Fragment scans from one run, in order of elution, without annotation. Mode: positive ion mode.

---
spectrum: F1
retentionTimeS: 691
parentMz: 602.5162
Mz: [88.111, 251.048, 301.139, 307.105, 363.174, 385.345, 391.285, 399.356, 403.359, 413.266, 417.369, 419.238, 427.357, 445.365, 475.300, 492.403, 535.358, 602.513]
rel: [9, 4, 5, 6, 9, 6, 8, 5, 8, 69, 12, 9, 10, 59, 15, 100, 4, 16]

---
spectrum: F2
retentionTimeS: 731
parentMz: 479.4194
Mz: [88.113, 89.116]
rel: [100, 21]

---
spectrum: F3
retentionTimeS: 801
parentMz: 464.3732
Mz: [74.098, 88.112, 149.022, 167.036, 171.137, 199.045, 209.079, 225.042, 241.087, 361.027, 447.123, 447.343, 464.372]
rel: [58, 5, 13, 10, 13, 5, 6, 3, 3, 3, 12, 6, 100]

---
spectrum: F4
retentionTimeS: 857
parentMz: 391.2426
Mz: [149.023, 167.034, 279.158]
rel: [100, 12, 6]

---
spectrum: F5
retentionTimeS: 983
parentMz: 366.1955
Mz: [88.112, 219.055, 279.092, 366.199]
rel: [14, 14, 100, 14]

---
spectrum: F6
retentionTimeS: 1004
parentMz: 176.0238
Mz: [56.967, 58.070, 98.976, 118.086, 141.089, 159.070, 176.023]
rel: [6, 12, 11, 100, 10, 17, 13]

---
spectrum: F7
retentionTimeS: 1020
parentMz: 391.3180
Mz: [149.023, 167.033, 279.158]
rel: [100, 11, 6]

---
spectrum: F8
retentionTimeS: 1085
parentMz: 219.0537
Mz: [54.987, 56.967, 71.954, 98.976, 116.985, 134.996, 153.010, 159.030, 161.107, 177.005, 177.043, 177.063, 178.050, 195.017, 195.054, 196.055, 203.141, 219.054]
rel: [7, 19, 13, 71, 39, 35, 6, 17, 9, 35, 91, 6, 6, 84, 100, 7, 10, 8]

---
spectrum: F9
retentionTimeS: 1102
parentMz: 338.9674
Mz: [158.998, 177.006, 195.016, 198.986, 208.965, 219.013, 219.052, 237.028, 237.065, 241.036, 253.004, 274.981, 279.035, 279.076, 279.111, 292.984, 335.031, 338.967]
rel: [9, 28, 100, 12, 7, 14, 10, 59, 57, 7, 12, 19, 12, 43, 36, 73, 36, 64]

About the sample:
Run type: pooled QC
Project: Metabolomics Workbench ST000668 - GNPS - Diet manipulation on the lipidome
